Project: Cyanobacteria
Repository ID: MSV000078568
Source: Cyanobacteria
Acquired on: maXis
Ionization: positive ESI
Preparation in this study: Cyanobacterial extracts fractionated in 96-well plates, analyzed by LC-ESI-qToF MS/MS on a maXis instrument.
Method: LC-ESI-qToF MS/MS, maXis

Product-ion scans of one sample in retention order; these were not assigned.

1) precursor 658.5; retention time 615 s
       mz    I(rel)
===================
    137.1       113
    159.0        80
    226.9       140
    250.9        74
    332.3        92
    387.2        84
    588.5       374
    590.5      1000
    591.5       435
    592.5       140
    602.6        92
    619.9        76
    656.6        78
    658.9        76

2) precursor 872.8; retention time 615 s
       mz    I(rel)
===================
    159.0       161
    226.9      1000
    228.0       134
    294.9       143
    362.9       335
    430.9       267
    498.9       161
    566.9       271
    590.5       143
    593.3       179
    702.9       163
    830.3       140
    869.7       118
    870.7       140

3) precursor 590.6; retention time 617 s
       mz    I(rel)
===================
    184.9        19
    226.9        26
    320.9        16
    409.2        18
    456.8        23
    463.2        16
    520.6        16
    574.5        37
    576.6        16
    587.5        16
    588.5       303
    590.4        42
    590.5      1000
    590.8        18

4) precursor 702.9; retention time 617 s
       mz    I(rel)
===================
    147.1       222
    159.0       379
    226.9      1000
    294.9       103
    305.1       120
    345.2       111
    362.9       532
    401.2       106
    430.9       872
    432.9       110
    498.9       304
    566.9       183
    567.9       100
    634.6       102

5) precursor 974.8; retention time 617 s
       mz    I(rel)
===================
    159.0        91
    226.9      1000
    294.9       136
    362.9       546
    370.3        91
    430.9       241
    498.9       148
    522.6       134
    566.9       154
    634.9       110
    702.9       314
    770.8        93
    838.8       223
    906.8       231

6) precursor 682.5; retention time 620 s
       mz    I(rel)
===================
    159.0       398
    184.9       163
    226.9      1000
    284.8       159
    310.3       179
    430.9       240
    482.5       175
    546.7       163
    614.5       390
    615.5       480
    616.5       191
    616.6       228
    634.9       163
    682.6       163

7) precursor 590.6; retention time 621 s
       mz    I(rel)
===================
    218.9        18
    226.9        39
    252.9        16
    262.2        34
    456.8        17
    534.6        15
    556.5        33
    574.5        48
    575.6        36
    576.6        16
    587.4        15
    587.5        34
    588.5       196
    590.5      1000

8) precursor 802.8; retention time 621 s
       mz    I(rel)
===================
    159.0       102
    226.9      1000
    235.1        82
    362.9       273
    430.9       257
    495.3        91
    498.9       203
    500.9        82
    522.6        84
    529.4        99
    590.6        78
    634.9       149
    702.9        86
    770.9        91

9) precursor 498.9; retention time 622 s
       mz    I(rel)
===================
    151.0        56
    159.0        91
    184.9        51
    226.9      1000
    242.3        53
    286.2        45
    294.9        82
    317.9        50
    320.9        43
    362.9       168
    363.9        53
    430.9        78
    495.6       238
    496.6       155

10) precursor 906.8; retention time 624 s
       mz    I(rel)
===================
    159.0       186
    226.9      1000
    228.0       192
    362.9       178
    430.9       492
    498.9       357
    566.9       339
    634.9       225
    702.9       151
    703.9       105
    770.8       271
    837.5       107
    838.8       178
    903.6       105

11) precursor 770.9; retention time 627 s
       mz    I(rel)
===================
    159.0       370
    226.9      1000
    229.0        84
    263.1        90
    362.9       120
    365.1        81
    417.0        81
    430.9       354
    431.9       101
    498.9       403
    566.9       142
    634.9       145
    768.7        83
    770.6        83

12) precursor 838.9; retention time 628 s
       mz    I(rel)
===================
    159.0       132
    226.9      1000
    228.0       119
    294.9       152
    362.9       197
    430.9       320
    498.9       134
    499.9       106
    566.9       687
    567.9        93
    634.9       248
    702.9       321
    703.9        91
    770.9       131

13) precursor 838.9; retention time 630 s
       mz    I(rel)
===================
    159.0       259
    226.9      1000
    294.9        73
    362.9       194
    430.9       468
    498.9       273
    522.6        71
    566.9       661
    567.9       171
    568.9        72
    634.9       249
    702.9       442
    770.9       172
    838.8       101

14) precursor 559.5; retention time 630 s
       mz    I(rel)
===================
    140.0        77
    149.0        80
    159.0       138
    226.9       101
    227.0        78
    232.9        99
    254.2        72
    285.0        66
    289.9        63
    294.9        77
    362.9        70
    532.4        73
    559.4       215
    559.5      1000

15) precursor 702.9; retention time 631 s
       mz    I(rel)
===================
    159.0       311
    227.0       575
    228.0        67
    294.9       121
    362.9       269
    363.9        51
    430.9      1000
    431.9        61
    498.9       284
    499.9        61
    566.9       266
    634.6        58
    634.9        95
    700.6        62

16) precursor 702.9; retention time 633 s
       mz    I(rel)
===================
    159.0       304
    226.9       653
    228.0        64
    294.9       133
    362.9       431
    430.9      1000
    431.9        99
    432.9        81
    498.9       249
    499.9        75
    566.9       170
    634.9       129
    635.6        80
    700.6        68

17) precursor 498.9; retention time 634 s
       mz    I(rel)
===================
    159.0       170
    187.2        39
    227.0      1000
    228.0        38
    229.0       108
    294.9        97
    362.9       310
    363.9        71
    430.9        34
    456.8        41
    468.3        37
    495.6        96
    496.6        68
    496.9        36

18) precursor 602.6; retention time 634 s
       mz    I(rel)
===================
    159.0       213
    227.0       503
    229.1        68
    294.9        73
    350.4        68
    430.9       227
    431.9        96
    488.8        77
    498.9        77
    502.5       149
    566.9       124
    599.4        72
    602.4        77
    602.6      1000

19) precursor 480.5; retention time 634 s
       mz    I(rel)
===================
    102.1        77
    184.9        66
    227.0        75
    242.3        74
    243.9        74
    286.3        85
    298.3        74
    322.9        68
    326.3        68
    400.9        94
    413.3        68
    437.1        75
    477.2        72
    480.5      1000

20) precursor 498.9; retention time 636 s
       mz    I(rel)
===================
    159.0       247
    160.0        66
    161.0        56
    227.0      1000
    228.0       128
    272.3        64
    294.9       147
    301.1        55
    362.9       163
    388.9        58
    495.6        90
    496.3        77
    496.6        85
    497.3        71

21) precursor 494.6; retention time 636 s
       mz    I(rel)
===================
    159.0       102
    227.0       302
    242.1        34
    242.3        52
    263.1        31
    270.3        32
    271.3        31
    277.1        32
    357.1        34
    362.9        55
    469.6        34
    492.5        61
    492.5        43
    494.6      1000

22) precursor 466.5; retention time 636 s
       mz    I(rel)
===================
    159.0       205
    226.9       201
    242.2        70
    254.3        81
    256.3        72
    294.9        79
    327.3        95
    362.9        76
    397.0        70
    401.3        74
    426.5        74
    430.9        79
    466.5      1000
    466.8       128

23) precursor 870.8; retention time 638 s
       mz    I(rel)
===================
    159.0       184
    159.0       167
    226.9      1000
    255.0       120
    353.1       124
    362.9       182
    430.9       253
    498.9       129
    566.9       145
    634.9       137
    702.9       122
    801.7        94
    868.6        94
    870.7       118

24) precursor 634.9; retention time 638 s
       mz    I(rel)
===================
    159.0       360
    226.9       860
    227.9        63
    294.9       104
    362.9      1000
    363.9       139
    364.9        68
    430.9       665
    431.9       115
    432.9        69
    498.9       197
    566.9        95
    634.6       268
    634.9        63

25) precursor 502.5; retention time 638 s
       mz    I(rel)
===================
    159.0        72
    184.9        51
    185.9        49
    226.9       161
    229.0        49
    243.9        51
    362.9        54
    433.0        49
    435.3        49
    495.8        49
    496.1        50
    500.5        76
    501.0        51
    502.5      1000

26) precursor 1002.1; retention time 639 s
       mz    I(rel)
===================
    161.0        63
    226.9       356
    457.9        58
    509.6        63
    522.4        71
    522.6      1000
    523.6       414
    524.6        78
    525.6        57
    566.9        85
    660.8        65
    702.9        76
    838.8        98
    913.3        56

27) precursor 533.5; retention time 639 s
       mz    I(rel)
===================
    159.0       419
    226.9      1000
    282.3       163
    282.3       183
    284.3       179
    285.3       175
    307.3       179
    430.9       211
    492.6       183
    530.4       187
    533.3       171
    533.4       297
    533.5       289
    533.8       175

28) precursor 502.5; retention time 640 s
       mz    I(rel)
===================
    184.9        65
    222.6        43
    227.0       122
    228.0       117
    321.9        39
    362.9        51
    363.9        45
    388.9        44
    399.3        56
    415.3        39
    459.0        40
    483.3        50
    500.5        88
    502.5      1000

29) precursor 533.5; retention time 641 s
       mz    I(rel)
===================
     70.0       149
    159.0       316
    226.9      1000
    228.0       149
    280.3       155
    284.3       140
    362.9       152
    395.2       137
    445.9       143
    470.7       140
    531.5       158
    533.3       190
    533.5       377
    533.6       158

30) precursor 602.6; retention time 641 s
       mz    I(rel)
===================
    122.1        15
    122.1        30
    159.0        25
    226.9        71
    228.0        30
    250.3        16
    295.0        34
    425.4        18
    430.9        18
    500.2        16
    502.5        23
    503.5        21
    566.9        19
    602.5      1000

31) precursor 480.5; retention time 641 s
       mz    I(rel)
===================
    226.9        19
    228.2        43
    229.2        23
    242.3        25
    256.3       125
    256.4        21
    257.3        36
    360.2        19
    372.2        19
    398.4        20
    444.3        26
    478.5        27
    480.4        21
    480.5      1000

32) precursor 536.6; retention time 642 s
       mz    I(rel)
===================
    160.0        35
    189.0        41
    192.2        38
    226.2        47
    262.9        38
    492.5        73
    504.3        41
    533.5        67
    534.4        40
    534.6        42
    534.6        38
    536.3        37
    536.6      1000
    536.7        38

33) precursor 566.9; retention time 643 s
       mz    I(rel)
===================
    159.0       501
    227.0       961
    293.0       123
    294.9       276
    306.3        78
    362.9      1000
    430.1        78
    430.9       583
    432.9       148
    498.9       119
    510.5        97
    548.5       131
    550.5       148
    566.6       156

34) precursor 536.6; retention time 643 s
       mz    I(rel)
===================
    227.0       130
    284.3        93
    290.8        65
    362.9        66
    498.9        80
    503.3        61
    533.3        68
    533.5       115
    533.6        84
    534.5       104
    534.6        89
    534.8        61
    536.6      1000
    536.7        72

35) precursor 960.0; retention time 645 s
       mz    I(rel)
===================
    159.0       145
    227.0       270
    294.9       125
    318.9        92
    326.9        82
    362.9        84
    366.9       130
    478.5        80
    480.5      1000
    481.5       294
    482.5       135
    504.3        85
    602.5        92
    960.0       145

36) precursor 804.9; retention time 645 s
       mz    I(rel)
===================
    146.1        86
    159.0       187
    226.9      1000
    357.1        68
    362.9       191
    430.9       109
    498.9       272
    522.6       114
    566.9       122
    568.9        84
    634.9       144
    635.9       102
    725.8        76
    804.6        68

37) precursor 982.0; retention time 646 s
       mz    I(rel)
===================
    226.9       432
    242.9        99
    249.2       101
    334.9        88
    362.9       204
    430.9       131
    445.3        97
    460.1        97
    502.5      1000
    503.5       189
    504.5       241
    508.6       105
    676.9        97
    982.0        90

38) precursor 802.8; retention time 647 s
       mz    I(rel)
===================
    146.1        91
    159.0       268
    227.0      1000
    235.1       103
    362.9       284
    430.9       295
    431.9        91
    434.9        97
    453.2        91
    498.9       247
    522.6       115
    591.6        89
    632.5        87
    634.9       229

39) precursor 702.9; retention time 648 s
       mz    I(rel)
===================
    159.0       237
    227.0       583
    294.9        62
    362.9       374
    430.9      1000
    431.0        57
    431.9       125
    498.9       321
    566.9       323
    635.6        50
    635.9        69
    700.6       729
    702.6       137
    702.9        68

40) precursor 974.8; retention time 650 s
       mz    I(rel)
===================
    227.0      1000
    294.9       144
    362.9       547
    430.9       290
    491.9       104
    494.6       239
    498.9       127
    634.9       112
    702.9       320
    703.9       100
    770.9       159
    770.9       108
    804.9        95
    838.8       193

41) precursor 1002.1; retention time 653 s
       mz    I(rel)
===================
    157.0        63
    159.0        63
    227.0       325
    362.9        76
    430.9       126
    437.1        75
    498.9        76
    522.6      1000
    523.6       567
    524.6       115
    566.9        68
    708.8        61
    757.6        58
    862.8        56

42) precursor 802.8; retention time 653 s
       mz    I(rel)
===================
     71.7        70
    159.0       244
    216.9        72
    227.0      1000
    362.9       156
    411.9        81
    421.9       114
    430.9       230
    498.9       284
    522.6        86
    566.9       126
    634.9       151
    772.5        79
    802.6        91

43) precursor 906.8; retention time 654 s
       mz    I(rel)
===================
    159.0       108
    227.0      1000
    228.0        70
    236.3        58
    362.9       380
    430.9       130
    499.9        58
    567.9        68
    634.9       215
    702.9       161
    704.9        63
    770.9       119
    838.8       115
    904.6        89

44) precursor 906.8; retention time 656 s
       mz    I(rel)
===================
    159.0       127
    227.0      1000
    228.0       114
    229.0       150
    283.3       109
    294.9       192
    362.9       297
    430.9       206
    499.9        94
    566.9       137
    567.9        92
    634.9       369
    702.9       230
    770.9       117

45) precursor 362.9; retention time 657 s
       mz    I(rel)
===================
    123.0        32
    159.0       811
    162.2        33
    227.0      1000
    228.0        52
    229.6        28
    242.9        27
    292.9        26
    303.2        31
    352.8        32
    360.3        25
    361.1        58
    361.3        49
    363.2        61

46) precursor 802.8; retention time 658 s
       mz    I(rel)
===================
    159.0       192
    220.7        99
    226.9      1000
    362.9       535
    430.9       223
    431.9       179
    432.9        93
    498.9       328
    499.9        91
    522.6       164
    566.9       149
    628.4        99
    634.9       112
    736.5        97

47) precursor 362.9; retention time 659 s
       mz    I(rel)
===================
     71.2        70
     81.1        39
    134.8        41
    159.0       570
    211.5        42
    226.9      1000
    228.0        50
    230.0        37
    233.1        35
    251.1        31
    302.2        41
    361.2        65
    363.2        32
    363.2        59

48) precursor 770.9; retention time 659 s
       mz    I(rel)
===================
    159.0       289
    226.9      1000
    362.9       178
    430.9       451
    498.9       412
    499.9        75
    566.9       206
    567.9        68
    624.8        62
    634.9       104
    702.9       157
    703.9       105
    767.6        61
    770.8        91

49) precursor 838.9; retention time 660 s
       mz    I(rel)
===================
    159.0       220
    226.9      1000
    228.0        84
    293.0        84
    294.9       365
    362.9       288
    430.9       479
    498.9       170
    566.9       702
    634.9       312
    702.9       719
    703.9       124
    770.8       215
    838.8       113

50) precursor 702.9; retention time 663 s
       mz    I(rel)
===================
    159.0       214
    227.0       812
    229.0        56
    294.9       108
    345.2        53
    362.9       328
    430.9      1000
    431.9       149
    498.9       192
    566.9       295
    568.9        50
    634.6        72
    634.9        58
    702.9        50

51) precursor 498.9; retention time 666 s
       mz    I(rel)
===================
    146.2        18
    159.0       146
    226.9      1000
    228.0        16
    228.9        23
    294.9        48
    295.9        16
    362.9       191
    363.9        16
    430.9        50
    459.4        19
    495.6       120
    496.6        65
    497.3        37

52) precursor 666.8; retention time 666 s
       mz    I(rel)
===================
    135.1       119
    159.0       372
    184.0       107
    226.9      1000
    298.9       121
    362.9       359
    430.9       298
    498.9       133
    510.5       127
    602.5       265
    634.9       111
    666.4       119
    666.6       140
    666.7       129

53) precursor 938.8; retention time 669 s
       mz    I(rel)
===================
    159.0       171
    201.0        93
    223.1        91
    227.0      1000
    244.1       118
    362.9       413
    430.9       225
    498.9       126
    522.6       166
    523.6       107
    566.9       164
    634.9       246
    702.9       120
    770.9       244

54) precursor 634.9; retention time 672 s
       mz    I(rel)
===================
    159.0       221
    213.9        53
    227.0      1000
    280.1        45
    294.9        73
    362.9       891
    363.9        84
    430.9       699
    431.9        72
    498.9       153
    566.9        64
    633.1        46
    634.6        46
    634.9        58

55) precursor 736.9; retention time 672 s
       mz    I(rel)
===================
    227.0      1000
    229.0       102
    294.9       132
    362.9       137
    405.3        89
    430.9       248
    496.9        84
    498.9       132
    522.6       131
    566.9       194
    602.6       113
    634.9       151
    732.9        91
    736.5        86

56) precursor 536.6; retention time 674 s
       mz    I(rel)
===================
    198.0        51
    199.0        45
    227.0        97
    254.3        45
    266.0        44
    417.7        48
    471.3        47
    471.8        56
    494.5        45
    533.6        64
    533.6        62
    534.6        47
    536.6      1000
    536.7        48

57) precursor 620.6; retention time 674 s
       mz    I(rel)
===================
    159.0       103
    280.9        81
    311.3       163
    319.3        81
    323.0        85
    352.0        93
    362.9        89
    430.9        85
    520.6       159
    547.4        99
    581.5        97
    617.6       114
    620.6      1000
    620.9       165

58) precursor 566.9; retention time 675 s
       mz    I(rel)
===================
    129.2        90
    159.0       369
    208.2       140
    226.9      1000
    284.3        77
    294.9       233
    297.0       108
    362.9       621
    430.9       414
    431.9        90
    498.9       138
    506.6        86
    564.4        77
    566.6       186

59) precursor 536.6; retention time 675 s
       mz    I(rel)
===================
    185.0        39
    223.4        51
    227.0        64
    254.3        73
    266.0        40
    284.3        58
    401.0        40
    504.3        41
    520.5        41
    533.6        48
    533.8        47
    534.6        41
    534.8        45
    536.6      1000

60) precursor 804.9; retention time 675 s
       mz    I(rel)
===================
    146.1       179
    159.0       168
    226.9      1000
    294.9       166
    362.9       467
    364.9       131
    430.9       729
    498.9       264
    566.9       205
    635.9       124
    702.9       101
    751.8        99
    802.2       101
    802.6        97

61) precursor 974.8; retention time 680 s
       mz    I(rel)
===================
    159.0        78
    227.0      1000
    362.9       344
    430.9       166
    431.9       113
    498.9       136
    566.9       156
    634.9        82
    702.9       233
    704.9        79
    770.9       252
    838.8       265
    906.8       168
    906.9        91

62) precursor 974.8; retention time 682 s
       mz    I(rel)
===================
    159.0       162
    227.0      1000
    294.9       215
    362.9       699
    363.9       280
    364.9       181
    430.9       366
    495.6       118
    498.9       178
    634.9       123
    702.9       285
    703.9       278
    770.8       113
    838.8       190

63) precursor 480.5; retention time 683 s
       mz    I(rel)
===================
    226.9       207
    243.9       122
    256.3        77
    289.0        77
    362.9       168
    430.9       111
    434.3        81
    439.1        77
    441.1        83
    474.1       104
    475.3        77
    478.3        81
    478.5       129
    480.5      1000

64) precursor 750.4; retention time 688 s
       mz    I(rel)
===================
    227.0       182
    263.1        67
    362.9       108
    581.3        71
    654.3        81
    694.4        89
    709.4      1000
    710.4       317
    711.4       347
    711.4       111
    712.4       134
    747.7        78
    747.8        64
    750.7        74

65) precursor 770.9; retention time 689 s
       mz    I(rel)
===================
    157.0        84
    159.0       267
    226.9      1000
    228.0        79
    294.9       149
    362.9       270
    430.9       551
    498.9       494
    523.6        90
    566.9       227
    634.9       149
    718.9        79
    770.6        73
    770.9        85

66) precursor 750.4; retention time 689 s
       mz    I(rel)
===================
    159.0        52
    227.0        88
    362.9        56
    693.3       102
    694.4        51
    709.4      1000
    710.4       391
    711.4       759
    712.4       410
    713.4       145
    746.7        50
    747.8        99
    750.4        60
    750.5        59

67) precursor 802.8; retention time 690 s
       mz    I(rel)
===================
    159.0       396
    226.9      1000
    271.9       105
    362.9       322
    364.0       112
    430.9       490
    468.8       123
    498.9       243
    499.9       140
    566.9       162
    635.9       125
    666.6       212
    702.9       138
    783.1       109

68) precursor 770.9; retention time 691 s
       mz    I(rel)
===================
    159.0       272
    227.0      1000
    228.0        95
    294.9       115
    362.9       334
    363.9        81
    430.9       431
    498.9       296
    499.9        91
    566.9       254
    567.9       175
    634.9       111
    702.9        98
    770.8       105

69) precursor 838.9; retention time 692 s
       mz    I(rel)
===================
    159.0       149
    227.0      1000
    242.9        77
    362.9       119
    430.9       279
    498.9        78
    499.9        67
    558.9        54
    566.9       260
    567.9       112
    634.9        92
    702.9       252
    703.9        74
    770.9       104

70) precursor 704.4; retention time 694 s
       mz    I(rel)
===================
    147.1       138
    159.0       267
    226.9       651
    289.1       259
    345.2       390
    346.2       164
    361.1       141
    362.9       224
    401.2       140
    404.1       125
    430.9       667
    498.9       162
    566.9       135
    704.4      1000

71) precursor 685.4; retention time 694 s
       mz    I(rel)
===================
     74.0        62
    159.0        86
    226.9       129
    227.0        56
    362.9        70
    429.1        52
    447.9        60
    498.9        53
    614.5        55
    616.6       129
    617.6        50
    683.6        62
    685.4      1000
    685.5        76

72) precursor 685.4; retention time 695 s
       mz    I(rel)
===================
    159.0        54
    216.9        35
    218.9        38
    227.0        39
    329.2        47
    336.4        37
    361.9        42
    522.6        37
    595.3        35
    616.6        46
    621.4        39
    682.4        48
    683.6        44
    685.4      1000

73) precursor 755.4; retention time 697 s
       mz    I(rel)
===================
    226.9        24
    271.1        14
    655.3        24
    694.4        29
    695.3        73
    696.4        37
    709.4        46
    710.4       404
    711.4      1000
    712.4       601
    713.4       189
    714.4        37
    752.4        22
    753.4        14

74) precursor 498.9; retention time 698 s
       mz    I(rel)
===================
    159.0       136
    227.0      1000
    228.0        97
    294.9        46
    362.9       138
    363.9        60
    364.9        34
    388.9        36
    430.9        59
    495.6       106
    496.3        38
    496.5        44
    496.6        81
    497.3        31

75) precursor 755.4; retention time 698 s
       mz    I(rel)
===================
    430.9        14
    655.3        25
    685.4        16
    694.3        26
    695.3        75
    696.3        43
    709.4        30
    710.4       325
    711.4      1000
    712.4       650
    713.4       189
    714.4        33
    752.4        21
    753.4        13

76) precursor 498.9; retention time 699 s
       mz    I(rel)
===================
    105.1        72
    159.0       181
    160.0        66
    226.9      1000
    227.0        68
    227.9       138
    229.0       108
    294.9        94
    362.9       254
    363.9        70
    458.1        65
    495.6       116
    496.5        93
    496.6       120

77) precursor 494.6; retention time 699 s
       mz    I(rel)
===================
    159.0       103
    225.8        58
    227.0       408
    240.3        53
    242.2       100
    256.3        60
    322.9        56
    362.9       154
    423.2        61
    430.9        61
    492.5        76
    492.5        58
    492.6        58
    494.6      1000

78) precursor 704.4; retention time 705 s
       mz    I(rel)
===================
    147.1       138
    159.0       281
    160.0       114
    227.0       492
    289.1       360
    290.1       192
    345.2       415
    346.2       213
    362.9       273
    376.2       107
    401.2       176
    430.9       326
    640.6       335
    704.4      1000

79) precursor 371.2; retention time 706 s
       mz    I(rel)
===================
    112.8        15
    135.0        21
    301.2        67
    302.2        32
    324.3        45
    329.2        25
    330.2        21
    333.2        15
    368.4        87
    369.4       114
    369.4        27
    371.2      1000
    371.3        22
    371.4        18

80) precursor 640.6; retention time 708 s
       mz    I(rel)
===================
    227.0        61
    231.0        35
    307.2        34
    363.0        36
    372.2        46
    544.9        51
    552.1        35
    562.6        41
    576.7        39
    606.9        34
    615.1        35
    625.5        35
    637.7        35
    640.6      1000

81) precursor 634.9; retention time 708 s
       mz    I(rel)
===================
    159.0       403
    161.0        93
    226.9      1000
    228.0        57
    362.9       615
    363.9        83
    364.9        68
    430.9       670
    431.9        60
    498.9       176
    566.9        58
    598.4        62
    634.8        66
    634.9        83

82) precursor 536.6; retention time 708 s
       mz    I(rel)
===================
    130.0        63
    226.9       135
    242.9        70
    266.0        81
    270.3        69
    284.3       180
    336.9        93
    365.8        91
    388.9        65
    404.9        67
    493.5       134
    512.0        76
    534.6        65
    536.6      1000

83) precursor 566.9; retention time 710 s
       mz    I(rel)
===================
     91.0        99
    159.0       640
    160.0        72
    227.0      1000
    228.0        68
    282.3        93
    294.9       240
    310.3        73
    362.9       649
    363.9       114
    430.9       600
    478.6        73
    534.6        73
    564.2        83

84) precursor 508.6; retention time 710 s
       mz    I(rel)
===================
    159.0        64
    217.1        76
    226.9       122
    255.3        92
    256.3        63
    256.3        69
    268.3        91
    270.3        59
    371.2        78
    381.3        71
    446.8        66
    498.9        61
    508.6      1000
    508.7        69

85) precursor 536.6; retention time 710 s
       mz    I(rel)
===================
    159.0        65
    199.0        60
    226.9       113
    227.9        66
    254.3        57
    270.3        63
    284.3        81
    353.8        62
    414.4        59
    492.5        69
    533.8        63
    534.2        69
    536.6      1000
    536.7        78

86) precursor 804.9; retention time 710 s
       mz    I(rel)
===================
    146.1       304
    159.0       194
    226.9      1000
    362.9       211
    430.9       274
    431.9       145
    498.9       149
    500.9       113
    522.6       151
    528.9        98
    566.9       183
    634.9       166
    640.5       128
    709.4       102

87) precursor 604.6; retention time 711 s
       mz    I(rel)
===================
    159.0       195
    201.0        92
    227.0       273
    264.3       121
    282.3        85
    294.9       171
    362.9       180
    404.9       114
    430.9       143
    498.9       113
    520.6        88
    602.5       428
    604.4       123
    604.6      1000

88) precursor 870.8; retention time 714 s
       mz    I(rel)
===================
    159.0       150
    226.9      1000
    294.9       107
    362.9       275
    430.9       287
    567.9       126
    634.9       126
    770.9       166
    830.3       132
    831.3       109
    832.3       130
    867.6       117
    867.9       176
    868.7       134

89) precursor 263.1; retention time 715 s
       mz    I(rel)
===================
     68.3       100
    130.1        73
    149.8        65
    221.2        74
    222.7        94
    239.8        87
    242.9        51
    261.1       601
    263.1      1000
    263.2       131

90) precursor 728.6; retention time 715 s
       mz    I(rel)
===================
    159.0       168
    227.0       254
    388.8       108
    425.9       108
    430.9       146
    522.8       100
    657.6       195
    658.6       142
    683.6       117
    685.4      1000
    686.4       383
    687.4       122
    726.6       113
    728.6       358

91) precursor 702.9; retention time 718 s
       mz    I(rel)
===================
    147.1       167
    159.0       417
    226.9      1000
    289.1       207
    290.1       189
    345.2       328
    361.1       158
    362.9       386
    401.2       156
    430.9       789
    498.9       118
    566.9       158
    699.5       105
    702.6       126
